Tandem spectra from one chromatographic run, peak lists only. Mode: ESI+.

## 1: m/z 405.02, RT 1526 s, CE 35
1. 229.05	4
2. 229.96	39
3. 246.98	20
4. 247.97	12
5. 260.98	17
6. 270.92	6
7. 300.98	10
8. 301.99	17
9. 318.97	12
10. 319.90	24
11. 331.84	34
12. 332.92	100
13. 333.91	13
14. 386.99	6

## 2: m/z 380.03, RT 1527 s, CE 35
1. 310.00	26
2. 311.00	38
3. 311.97	100
4. 312.99	10

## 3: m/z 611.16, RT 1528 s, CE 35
1. 195.11	6
2. 236.15	4
3. 287.09	100
4. 288.09	16
5. 365.23	6
6. 366.28	3
7. 368.13	6
8. 397.23	49
9. 398.21	13
10. 436.19	7
11. 448.20	47
12. 449.24	10
13. 577.31	8
14. 578.28	4

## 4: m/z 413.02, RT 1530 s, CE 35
1. 213.01	5
2. 225.08	5
3. 237.97	100
4. 239.02	9
5. 249.08	4
6. 255.86	18
7. 268.91	15
8. 278.83	10
9. 309.91	26
10. 327.96	24
11. 340.90	87
12. 341.99	10
13. 343.91	6
14. 394.93	6

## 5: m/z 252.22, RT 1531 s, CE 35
1. 114.93	1
2. 117.05	1
3. 151.16	1
4. 172.96	2
5. 174.11	3
6. 175.14	4
7. 197.13	1
8. 207.07	100
9. 208.09	8
10. 220.12	1
11. 232.98	1
12. 234.13	1
13. 235.18	1

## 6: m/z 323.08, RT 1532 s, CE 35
1. 160.98	11
2. 185.02	100
3. 186.14	6
4. 203.01	68
5. 204.16	4
6. 212.09	2
7. 254.05	2
8. 268.15	44
9. 277.21	1
10. 279.07	2
11. 281.04	2
12. 291.08	2
13. 305.03	5
14. 306.13	1

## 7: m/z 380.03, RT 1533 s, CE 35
1. 309.96	20
2. 310.97	41
3. 311.93	100
4. 312.96	13

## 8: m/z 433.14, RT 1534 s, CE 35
1. 127.00	100
2. 128.05	4
3. 128.92	2
4. 162.92	3
5. 205.12	4
6. 257.17	2
7. 270.63	2
8. 289.15	7
9. 306.89	15
10. 387.15	6
11. 388.17	2
12. 414.06	2
13. 415.12	1
14. 416.10	2

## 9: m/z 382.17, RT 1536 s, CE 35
1. 230.91	1
2. 248.98	4
3. 294.25	2
4. 295.18	2
5. 296.99	1
6. 311.93	20
7. 312.96	73
8. 313.96	65
9. 315.05	7
10. 346.27	9
11. 346.97	62
12. 362.04	6
13. 363.74	13
14. 364.62	100

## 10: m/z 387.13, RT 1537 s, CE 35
1. 227.17	3
2. 271.21	1
3. 301.10	5
4. 325.20	2
5. 343.12	100
6. 344.20	16
7. 369.24	3

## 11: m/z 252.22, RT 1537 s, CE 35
1. 116.02	1
2. 117.10	1
3. 173.10	2
4. 174.07	2
5. 175.01	4
6. 195.02	2
7. 207.09	100
8. 208.20	10
9. 211.01	2
10. 233.22	2
11. 234.33	1

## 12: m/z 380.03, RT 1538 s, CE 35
1. 309.98	24
2. 311.00	44
3. 311.97	100
4. 312.99	12

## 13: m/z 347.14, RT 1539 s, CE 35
1. 115.09	3
2. 160.96	29
3. 201.09	3
4. 219.01	30
5. 232.00	3
6. 242.99	15
7. 247.03	35
8. 249.01	3
9. 264.95	100
10. 301.14	3
11. 311.23	4
12. 318.88	7
13. 328.40	10
14. 329.04	24

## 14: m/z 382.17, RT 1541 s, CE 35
1. 248.83	5
2. 294.85	2
3. 311.96	31
4. 312.96	100
5. 313.98	94
6. 315.09	11
7. 329.05	2
8. 338.15	3
9. 346.29	10
10. 346.97	65
11. 362.57	4
12. 363.90	14
13. 364.62	90
14. 365.39	2

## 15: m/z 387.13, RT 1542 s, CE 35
1. 227.05	3
2. 301.21	5
3. 325.15	2
4. 343.16	100
5. 344.17	13
6. 369.15	4
7. 370.25	2

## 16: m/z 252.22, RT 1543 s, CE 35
1. 117.18	1
2. 173.14	2
3. 174.22	3
4. 175.20	6
5. 195.14	3
6. 197.21	1
7. 207.07	100
8. 208.10	6
9. 211.08	4
10. 230.96	1
11. 231.72	1
12. 233.04	6
13. 233.96	1
14. 235.11	4

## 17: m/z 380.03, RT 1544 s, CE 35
1. 309.98	16
2. 311.00	38
3. 311.99	100
4. 313.04	11

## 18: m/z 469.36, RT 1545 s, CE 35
1. 235.26	100
2. 306.09	35
3. 307.10	32
4. 309.14	79
5. 338.29	61
6. 411.11	41
7. 423.02	63
8. 424.02	34
9. 425.11	35
10. 449.71	29
11. 450.45	70
12. 451.22	63
13. 452.06	33
14. 453.10	42

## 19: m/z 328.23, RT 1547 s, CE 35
1. 122.22	2
2. 250.98	3
3. 253.06	2
4. 283.16	100
5. 284.20	14

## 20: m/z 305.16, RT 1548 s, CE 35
1. 137.18	22
2. 142.10	25
3. 167.25	9
4. 217.10	15
5. 259.05	12
6. 260.14	31
7. 263.01	12
8. 263.91	10
9. 284.48	21
10. 286.16	14
11. 287.28	22
12. 288.16	52
13. 289.12	100
14. 305.23	20

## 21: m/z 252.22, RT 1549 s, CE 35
1. 115.10	1
2. 151.13	1
3. 173.04	2
4. 174.29	2
5. 175.08	5
6. 195.15	2
7. 207.06	100
8. 208.12	11
9. 211.04	4
10. 211.81	2
11. 233.07	5
12. 235.08	2

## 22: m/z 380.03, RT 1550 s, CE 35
1. 309.94	20
2. 310.94	38
3. 311.93	100
4. 312.93	12

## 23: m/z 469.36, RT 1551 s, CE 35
1. 235.12	56
2. 307.23	24
3. 309.11	100
4. 338.23	32
5. 423.03	19
6. 427.05	23
7. 428.99	20
8. 436.23	19
9. 448.77	21
10. 450.02	36
11. 451.05	61
12. 452.17	34
13. 453.06	27
14. 460.38	27

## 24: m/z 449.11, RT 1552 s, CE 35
1. 273.27	3
2. 287.09	100
3. 288.11	17

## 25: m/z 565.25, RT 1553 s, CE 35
1. 173.20	6
2. 191.08	23
3. 209.11	14
4. 227.03	100
5. 384.98	4
6. 388.92	58
7. 390.03	5
8. 475.97	6
9. 534.17	5
10. 534.81	6
11. 546.37	6
12. 547.09	12
13. 548.40	9
14. 549.04	9

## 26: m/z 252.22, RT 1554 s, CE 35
1. 115.06	2
2. 117.08	1
3. 151.19	1
4. 173.17	3
5. 174.14	3
6. 175.02	4
7. 197.22	1
8. 207.12	100
9. 208.13	11
10. 210.84	4
11. 233.17	2
12. 234.34	1
13. 235.15	1
14. 242.55	1

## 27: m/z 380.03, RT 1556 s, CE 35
1. 310.00	16
2. 311.02	42
3. 311.98	100
4. 312.97	13

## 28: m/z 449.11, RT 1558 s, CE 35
1. 287.10	100
2. 288.07	17

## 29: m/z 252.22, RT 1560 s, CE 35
1. 115.12	2
2. 173.05	2
3. 174.11	3
4. 175.16	4
5. 195.10	3
6. 197.14	2
7. 207.06	100
8. 208.18	8
9. 210.96	5
10. 212.08	1
11. 233.00	3
12. 234.87	2

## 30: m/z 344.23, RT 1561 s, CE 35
1. 327.18	100
2. 328.23	10

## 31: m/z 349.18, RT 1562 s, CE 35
1. 142.08	43
2. 184.15	19
3. 231.97	26
4. 260.16	14
5. 282.15	12
6. 302.46	26
7. 303.16	100
8. 304.21	25
9. 305.18	24
10. 307.24	25
11. 329.90	18
12. 331.20	23
13. 336.07	13
14. 349.33	54

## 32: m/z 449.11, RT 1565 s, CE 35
1. 287.06	100
2. 288.07	16

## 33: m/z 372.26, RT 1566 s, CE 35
1. 133.11	2
2. 177.15	1
3. 327.17	100
4. 328.18	13

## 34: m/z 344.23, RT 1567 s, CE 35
1. 327.15	100
2. 328.28	8

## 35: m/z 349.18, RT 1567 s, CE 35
1. 142.14	23
2. 152.82	19
3. 231.99	13
4. 248.21	19
5. 284.91	8
6. 303.13	83
7. 304.26	12
8. 305.29	99
9. 307.13	8
10. 307.88	10
11. 320.17	24
12. 330.31	17
13. 331.23	33
14. 349.31	100

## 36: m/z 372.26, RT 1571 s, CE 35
1. 133.20	1
2. 221.27	1
3. 327.17	100
4. 328.25	14

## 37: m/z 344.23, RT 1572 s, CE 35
1. 327.22	100
2. 328.18	10

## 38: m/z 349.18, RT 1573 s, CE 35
1. 217.22	12
2. 235.46	12
3. 281.47	9
4. 287.22	19
5. 303.02	100
6. 304.24	26
7. 305.10	21
8. 307.79	9
9. 313.55	12
10. 330.49	12
11. 331.17	19
12. 338.91	19
13. 340.75	8
14. 349.19	36

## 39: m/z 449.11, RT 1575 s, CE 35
1. 287.11	100
2. 288.10	17

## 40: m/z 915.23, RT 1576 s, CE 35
1. 287.07	43
2. 449.00	100
3. 489.16	2
4. 589.12	3
5. 590.04	1
6. 750.25	1
7. 751.04	7
8. 752.07	3
9. 753.17	1
10. 895.07	2
11. 896.01	4
12. 896.76	4

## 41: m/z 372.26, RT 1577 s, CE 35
1. 133.07	2
2. 327.12	100
3. 328.17	15

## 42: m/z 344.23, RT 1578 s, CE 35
1. 327.18	100
2. 328.17	9

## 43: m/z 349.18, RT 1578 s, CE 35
1. 231.90	18
2. 265.75	9
3. 269.97	7
4. 286.28	9
5. 302.21	30
6. 303.18	100
7. 304.07	11
8. 305.15	15
9. 307.98	15
10. 330.63	21
11. 331.53	9
12. 332.21	8
13. 338.48	9
14. 349.19	32

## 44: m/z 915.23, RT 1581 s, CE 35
1. 287.09	38
2. 449.04	100
3. 589.21	2
4. 750.96	3
5. 894.79	1
6. 895.71	1
7. 896.46	4

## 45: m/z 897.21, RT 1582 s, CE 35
1. 287.09	53
2. 449.10	100
3. 471.16	2
4. 489.10	9
5. 490.22	3
6. 733.04	2
7. 735.07	1

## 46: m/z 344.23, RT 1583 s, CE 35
1. 327.17	100
2. 328.17	10

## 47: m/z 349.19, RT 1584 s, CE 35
1. 142.11	6
2. 210.89	6
3. 231.81	11
4. 262.04	7
5. 285.06	6
6. 287.17	8
7. 302.11	12
8. 303.15	100
9. 304.16	19
10. 305.22	16
11. 306.04	6
12. 330.18	9
13. 340.65	5
14. 349.32	16

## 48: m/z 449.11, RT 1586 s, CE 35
1. 287.16	100
2. 288.13	16

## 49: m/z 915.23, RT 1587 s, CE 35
1. 287.11	41
2. 449.07	100
3. 495.25	2
4. 589.09	2
5. 589.92	1
6. 751.10	6
7. 752.08	2
8. 893.18	2
9. 895.13	2
10. 896.31	3

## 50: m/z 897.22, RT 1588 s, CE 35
1. 287.12	49
2. 431.42	1
3. 449.00	100
4. 489.13	7
5. 490.04	2
6. 850.95	1

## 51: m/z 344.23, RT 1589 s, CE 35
1. 327.20	100
2. 328.15	10

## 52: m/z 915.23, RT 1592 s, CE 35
1. 287.15	38
2. 288.37	2
3. 449.03	100
4. 497.13	5
5. 589.07	3
6. 591.12	1
7. 608.88	5
8. 609.99	2
9. 750.96	7
10. 752.04	3
11. 895.99	2
12. 896.74	2

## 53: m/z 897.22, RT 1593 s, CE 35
1. 287.15	43
2. 449.03	100
3. 470.98	2
4. 472.17	1
5. 489.15	13
6. 490.13	2
7. 732.91	2
8. 735.04	3
9. 753.66	1
10. 877.79	1

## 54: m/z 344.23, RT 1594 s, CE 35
1. 327.14	100
2. 328.17	9

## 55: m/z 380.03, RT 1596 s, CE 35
1. 309.96	14
2. 310.95	45
3. 311.91	100
4. 313.00	13
5. 361.00	1

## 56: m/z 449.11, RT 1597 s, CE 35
1. 287.09	100
2. 288.07	17

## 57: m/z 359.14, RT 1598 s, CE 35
1. 125.01	2
2. 197.09	100
3. 312.15	1
4. 313.08	6
5. 341.21	1

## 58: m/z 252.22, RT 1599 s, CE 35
1. 114.96	1
2. 115.90	1
3. 173.03	3
4. 174.10	2
5. 175.09	5
6. 195.10	2
7. 197.30	2
8. 207.10	100
9. 208.19	12
10. 211.06	4
11. 212.01	2
12. 230.94	2
13. 233.15	2
14. 234.97	3

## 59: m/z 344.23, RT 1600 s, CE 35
1. 327.14	100
2. 328.17	8

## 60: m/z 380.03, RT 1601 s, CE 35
1. 310.00	19
2. 310.97	44
3. 311.99	100
4. 312.98	10

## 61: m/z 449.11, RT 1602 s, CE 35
1. 287.10	100
2. 288.10	15

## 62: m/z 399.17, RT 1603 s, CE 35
1. 127.18	1
2. 131.09	20
3. 148.04	2
4. 161.09	4
5. 163.09	59
6. 164.21	2
7. 175.25	2
8. 189.16	2
9. 201.16	10
10. 205.13	3
11. 219.19	9
12. 237.04	100
13. 353.02	1

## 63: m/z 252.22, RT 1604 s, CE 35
1. 117.00	2
2. 173.02	2
3. 173.97	3
4. 175.12	6
5. 177.08	1
6. 195.01	2
7. 207.04	100
8. 208.10	7
9. 211.09	3
10. 230.82	3
11. 233.15	2
12. 235.14	2

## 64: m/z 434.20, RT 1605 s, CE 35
1. 163.02	1
2. 236.99	20
3. 255.13	40
4. 303.09	5
5. 398.90	100
6. 399.89	2
7. 414.74	1
8. 415.46	2
9. 416.35	12
10. 416.95	5

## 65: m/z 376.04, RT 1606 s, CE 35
1. 307.97	100
2. 308.98	12

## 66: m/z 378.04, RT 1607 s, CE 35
1. 308.02	6
2. 309.24	29
3. 309.97	100
4. 311.08	12

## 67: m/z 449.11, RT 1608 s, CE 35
1. 287.11	100
2. 288.09	16

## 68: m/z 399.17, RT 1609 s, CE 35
1. 127.10	1
2. 131.13	21
3. 132.18	1
4. 148.08	2
5. 161.09	4
6. 163.08	70
7. 164.07	4
8. 175.17	1
9. 189.07	2
10. 201.08	9
11. 205.19	4
12. 219.17	10
13. 237.06	100
14. 238.09	7

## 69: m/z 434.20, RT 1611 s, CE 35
1. 163.14	2
2. 237.16	22
3. 255.01	42
4. 303.04	1
5. 398.88	100
6. 399.91	1
7. 415.88	2
8. 416.56	17

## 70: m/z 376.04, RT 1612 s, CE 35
1. 307.97	100
2. 308.95	14

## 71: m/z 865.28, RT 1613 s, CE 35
1. 287.14	50
2. 449.07	100
3. 656.55	2
4. 701.33	2

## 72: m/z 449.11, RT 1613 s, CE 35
1. 287.11	100
2. 288.10	14

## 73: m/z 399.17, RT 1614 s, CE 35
1. 131.08	19
2. 132.13	2
3. 148.12	1
4. 161.05	5
5. 162.98	70
6. 164.06	4
7. 189.02	2
8. 201.17	9
9. 205.05	4
10. 219.12	10
11. 237.04	100
12. 238.06	4

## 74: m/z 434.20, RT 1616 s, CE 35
1. 163.17	1
2. 237.05	18
3. 255.01	26
4. 303.19	1
5. 398.84	100
6. 415.35	1
7. 416.76	6

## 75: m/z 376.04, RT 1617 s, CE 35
1. 196.92	1
2. 307.94	100
3. 308.98	13

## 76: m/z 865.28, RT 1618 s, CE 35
1. 287.17	55
2. 288.48	2
3. 397.07	6
4. 398.16	2
5. 449.09	100
6. 598.66	1
7. 683.11	1
8. 700.74	6
9. 702.41	3
10. 820.31	2
11. 845.12	10
12. 846.15	9
13. 847.08	8
14. 848.41	2

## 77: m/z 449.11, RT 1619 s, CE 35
1. 287.09	100
2. 288.10	15

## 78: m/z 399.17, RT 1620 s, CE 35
1. 131.07	19
2. 148.02	2
3. 161.17	3
4. 163.06	64
5. 164.13	2
6. 175.22	1
7. 189.03	2
8. 201.15	9
9. 205.08	4
10. 219.12	10
11. 236.98	100
12. 237.92	3

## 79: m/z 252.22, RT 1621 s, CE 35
1. 114.97	1
2. 117.08	1
3. 173.10	3
4. 174.04	2
5. 175.01	6
6. 195.08	3
7. 207.01	100
8. 208.07	9
9. 210.86	5
10. 228.89	2
11. 230.71	1
12. 231.86	1
13. 233.02	2
14. 234.99	1

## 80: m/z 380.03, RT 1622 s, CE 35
1. 309.95	29
2. 310.95	44
3. 311.96	100
4. 312.98	12

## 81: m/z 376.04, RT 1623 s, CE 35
1. 307.99	100
2. 309.01	13

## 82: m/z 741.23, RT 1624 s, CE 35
1. 271.10	100
2. 272.13	8
3. 416.99	95
4. 418.02	9
5. 578.94	93
6. 579.97	10

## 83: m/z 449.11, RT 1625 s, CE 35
1. 287.10	100
2. 288.13	16

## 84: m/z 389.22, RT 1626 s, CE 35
1. 209.18	10
2. 227.09	21
3. 287.16	4
4. 303.31	5
5. 317.10	100
6. 317.83	3
7. 323.09	4
8. 327.02	5
9. 345.11	98
10. 346.16	5
11. 347.11	3
12. 370.10	3
13. 371.24	5
14. 379.81	4

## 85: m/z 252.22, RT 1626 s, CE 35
1. 115.16	2
2. 117.04	1
3. 173.15	2
4. 174.07	2
5. 175.07	5
6. 195.16	4
7. 197.17	2
8. 207.07	100
9. 208.02	10
10. 211.07	5
11. 231.29	1
12. 232.38	1
13. 233.21	1
14. 235.09	3

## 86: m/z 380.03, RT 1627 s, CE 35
1. 309.99	23
2. 310.98	43
3. 311.96	100
4. 312.98	12

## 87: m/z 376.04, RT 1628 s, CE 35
1. 307.98	100
2. 308.95	13

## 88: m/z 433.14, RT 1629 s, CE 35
1. 127.09	100
2. 128.08	4
3. 129.10	2
4. 130.00	2
5. 131.02	2
6. 144.89	7
7. 162.95	9
8. 270.89	7
9. 288.96	11
10. 306.93	11
11. 391.99	2
12. 397.08	2
13. 413.02	1
14. 415.02	2

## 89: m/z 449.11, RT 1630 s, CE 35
1. 287.07	100
2. 288.05	16

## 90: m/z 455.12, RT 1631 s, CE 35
1. 185.06	14
2. 257.18	5
3. 267.19	12
4. 311.11	21
5. 312.18	4
6. 329.09	100
7. 330.16	10
8. 353.06	12
9. 393.23	59
10. 394.15	11
11. 395.13	62
12. 396.17	16
13. 437.17	13
14. 438.25	3

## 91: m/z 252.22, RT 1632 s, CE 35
1. 115.05	1
2. 117.16	1
3. 173.04	2
4. 174.02	2
5. 175.02	5
6. 177.20	1
7. 195.07	3
8. 207.03	100
9. 208.16	8
10. 211.10	4
11. 212.02	1
12. 231.14	1
13. 233.16	2
14. 235.03	2

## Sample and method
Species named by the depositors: Lotus japonicus
Mass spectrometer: LTQ-FT (Thermo Fisher Scientific)
This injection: tissue: stem; ecotype: B-129; organism: Lotus japonicus
Data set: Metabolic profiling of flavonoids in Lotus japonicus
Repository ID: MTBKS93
